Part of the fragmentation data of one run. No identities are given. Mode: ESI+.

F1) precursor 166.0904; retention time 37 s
strong (>30%): 103.0545 120.0818
medium (5-30%): 77.0381 91.0553 93.0702 95.0484 104.0578 105.0442 121.0829
weak (<5%): 79.0553 102.0472 106.0511 107.0446 119.0715

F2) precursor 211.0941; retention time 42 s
strong (>30%): 168.0692 183.0952 196.0665
medium (5-30%): 113.1094 120.0387 142.0548 147.0897 154.0818 154.9454 164.0814 167.0750 169.0664 172.0632 182.0916 184.0971 197.0708 209.0994

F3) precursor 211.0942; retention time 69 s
strong (>30%): 168.0691 183.0907 196.0581
medium (5-30%): 112.0343 129.0788 137.0853 152.1261 167.9910 169.0750 169.1413 171.1116 179.0644 182.0827 185.1020 197.0746

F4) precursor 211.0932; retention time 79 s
strong (>30%): 168.0704 169.0739 183.0931 184.0971 196.0654
medium (5-30%): 114.0468 114.0945 119.0490 150.0653 154.0739 155.0723 155.1597 170.0790 179.0641 182.0755 185.1017 195.0662 197.0726

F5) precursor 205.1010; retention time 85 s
strong (>30%): 117.0583 118.0658 130.0676 142.0645 143.0737 144.0815 146.0603
medium (5-30%): 89.0392 91.0532 99.0491 103.0599 105.0690 115.0546 119.0681 132.0819 145.0820 147.0625 156.0664 159.0910 161.0747 170.0646 171.0700

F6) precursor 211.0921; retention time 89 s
strong (>30%): 168.0686 211.0882
medium (5-30%): 93.0530 110.0797 118.0580 125.0768 137.9075 142.0679 156.0824 169.0675 181.0762 182.0830 183.0908 194.0797 195.0488 196.0632 197.0648 209.1551
weak (<5%): 98.0620

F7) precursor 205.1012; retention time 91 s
strong (>30%): 118.0656 130.0639 132.0806 143.0724 144.0798 146.0599 170.0608
medium (5-30%): 91.0529 115.0541 116.0584 117.0602 129.0643 131.0672 142.0662 147.0609 155.0726 159.0929 160.0973 171.0640 188.0716
weak (<5%): 102.0658 119.0704

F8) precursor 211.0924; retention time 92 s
strong (>30%): 168.0692 183.0933
medium (5-30%): 114.0538 140.0565 141.0615 182.0851 184.0974 192.0692 196.0642 198.0691

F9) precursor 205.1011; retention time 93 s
strong (>30%): 115.0546 118.0668 132.0791 142.0653 143.0730 144.0826 146.0595
medium (5-30%): 91.0540 117.0588 119.0677 130.0661 131.0706 145.0810 147.0636 159.0929 170.0619 188.0741
weak (<5%): 103.0534 116.0599 120.0668 141.0615 160.0892

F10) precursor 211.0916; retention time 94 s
strong (>30%): 168.0686 183.0887 196.0626 211.0893
medium (5-30%): 111.0582 141.0540 143.0672 146.0944 169.0750 170.0710 179.0619 181.0798 184.0955 194.1240 197.0694
weak (<5%): 88.9490 193.0775

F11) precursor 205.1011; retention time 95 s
strong (>30%): 115.0553 117.0604 118.0655 132.0793 142.0673 143.0734 144.0799 146.0614
medium (5-30%): 91.0510 116.0610 119.0677 128.0497 130.0658 141.0541 145.0819 147.0656 159.0891 170.0602 171.0594 188.0753
weak (<5%): 103.0535 160.0926

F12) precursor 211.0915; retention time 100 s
strong (>30%): 168.0683 183.0955 196.0663
medium (5-30%): 110.0661 142.0471 154.0739 163.0054 167.0655 169.0699 181.0789 184.0971 197.0686
weak (<5%): 79.0514 114.0468 140.0487 143.0593 159.0664 166.0714 169.1641 182.0790 192.0721 209.0625

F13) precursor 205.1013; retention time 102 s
strong (>30%): 115.0555 118.0660 142.0641 143.0721 144.0797 146.0601
medium (5-30%): 91.0532 111.0715 116.0524 117.0592 119.0702 127.0599 130.0627 132.0827 140.0513 145.0839 147.0626 155.0644 159.0933 170.0586 172.0715 188.0706

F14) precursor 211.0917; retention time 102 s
strong (>30%): 168.0699 183.0909 196.0627 211.0898
medium (5-30%): 169.0688 181.0766 184.0974 197.0714
weak (<5%): 95.0493 98.0681 105.0492 129.0643 142.0572 143.0551 152.0630 154.0659 160.0890 167.0570 182.0852 192.0643 193.0824 207.9305

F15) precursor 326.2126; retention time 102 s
strong (>30%): 213.1235
medium (5-30%): 86.0972 116.0737 169.0664 183.1557 188.0618 214.1272 293.2181
weak (<5%): 96.0899 98.0681 134.0498 141.9940 144.0597 164.0977 184.1577 217.1104 218.0694 227.1221

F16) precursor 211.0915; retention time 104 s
strong (>30%): 168.0699 183.0922 196.0651 211.0880
medium (5-30%): 167.0652 169.0748 181.0748 184.0934 197.0678
weak (<5%): 143.0594 166.0691 182.0833 193.0773

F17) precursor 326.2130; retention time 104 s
strong (>30%): 213.1228
medium (5-30%): 70.0645 86.0971 116.0693 183.1502 214.1270
weak (<5%): 83.0682 98.0618 110.0595 126.0480 130.0509 137.0628 177.0739 178.0932 185.0671 186.1091 190.0338 203.1424 211.1414 229.1633 236.1436 280.0752

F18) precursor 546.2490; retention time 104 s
strong (>30%): 185.0911 187.1051 215.1398 230.1154 235.0937 332.1462 333.1479
medium (5-30%): 140.0714 148.0630 157.0977 184.1491 195.0711 213.0975 216.1408 217.0841 228.0743 229.1633 245.1210 287.1324 314.1339 331.1581 337.0604

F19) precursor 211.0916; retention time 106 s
strong (>30%): 168.0701 183.0924 196.0644 211.0887
medium (5-30%): 169.0714 184.0958 197.0702
weak (<5%): 181.0764 182.0844 193.0744

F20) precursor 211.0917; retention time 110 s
strong (>30%): 168.0703 183.0929 196.0635
medium (5-30%): 72.0400 103.0923 120.0809 142.0627 167.0724 169.0731 182.0855 184.0976 197.0680 198.0750
weak (<5%): 77.0359 84.0413 90.0404 110.0731 116.0640 138.1247 154.0822 181.0792 192.0650

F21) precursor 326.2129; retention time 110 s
strong (>30%): 116.0716 213.1250 214.1266
medium (5-30%): 70.0650 71.0641 86.0988 98.0612 123.0818 126.0554 172.0435 181.0231 183.1486 185.1282 199.1089 211.0770 215.0684 215.1438 217.0828 222.1551 242.1170 244.1339 281.1862

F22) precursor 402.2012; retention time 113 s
strong (>30%): 159.0761 187.0728 215.1434 240.1370
medium (5-30%): 72.0779 74.0227 84.0414 101.1088 102.0531 110.0703 113.0414 116.0680 140.0040 148.0581 149.0603 151.0905 236.1051 245.0750 280.1245 286.1606 327.1765 373.1597

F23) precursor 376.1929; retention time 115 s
strong (>30%): 70.0638 136.0783 229.1538 233.1296 312.1941
medium (5-30%): 86.0990 100.0732 116.0710 119.0496 121.0679 155.0896 156.0827 187.1111 199.1811 218.0828 234.1307 245.0950 267.1302 279.1417 294.1848 308.1391 313.1892

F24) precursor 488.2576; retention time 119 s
strong (>30%): 120.0834 217.1329 229.1519 244.1310 341.1825
medium (5-30%): 111.0514 147.0768 171.0782 197.1282 215.1335 218.1413 226.1418 227.1066 240.0581 245.1310 276.0682 318.1651 326.0352 339.2523 342.1869 343.1966 365.1942

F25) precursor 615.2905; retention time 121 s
strong (>30%): 247.1150
medium (5-30%): 129.1041 183.1433 209.0895 212.1044 222.1239 223.0677 229.1564 240.1362 241.1287 248.1150 258.1051 340.1682 341.1843 351.1650 358.1458 368.1572 369.1791 370.1784 386.1683 615.2863
weak (<5%): 568.3371

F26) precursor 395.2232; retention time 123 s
strong (>30%): 110.0716 155.0932 217.1189 249.0990 266.1270
medium (5-30%): 156.0928 198.1318 199.1060 204.1231 208.1145 216.0787 221.1089 233.1319 235.1200 244.1603 245.1223 248.1204 250.1053 267.1275 322.1815 339.2014 363.1868

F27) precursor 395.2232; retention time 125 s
strong (>30%): 110.0716 155.0940 217.1193 249.1012 266.1266
medium (5-30%): 70.0629 103.0534 123.0605 156.0946 181.1010 183.1453 221.0989 235.1161 245.1180 248.1088 250.1038 267.1231 276.1729 302.1650 322.1780 345.1658 346.1448

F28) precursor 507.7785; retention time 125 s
strong (>30%): 217.1206 266.1288 314.1715 474.2134
medium (5-30%): 110.0710 181.0956 191.0838 198.1253 199.1105 208.1111 209.0921 213.1156 218.1224 237.1203 246.1231 295.1429 327.1574 345.1674 346.1535 363.1748 473.2322 491.2337

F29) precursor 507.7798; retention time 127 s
strong (>30%): 217.1192 266.1257 314.1732 345.1660 346.1502 363.1796 474.2132
medium (5-30%): 110.0709 155.0945 191.0834 208.1097 209.0920 213.1237 218.1225 235.1200 237.1166 315.1753 328.1764 446.2153 473.2250 475.2147 491.2347

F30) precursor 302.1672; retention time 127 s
strong (>30%): 136.0736 147.0752 169.1370 197.1303 227.1074 233.1297
medium (5-30%): 70.0625 72.0828 84.0437 98.0590 119.0515 130.0554 138.1023 140.0643 160.0653 164.0710 181.1297 198.1290 199.1114 201.1221 203.1338 244.1313

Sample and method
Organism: Pseudomonas aeruginosa
Acquired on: microTOF LC
This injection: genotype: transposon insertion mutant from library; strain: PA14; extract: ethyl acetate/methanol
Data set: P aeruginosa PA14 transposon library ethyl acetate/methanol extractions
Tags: proteomics
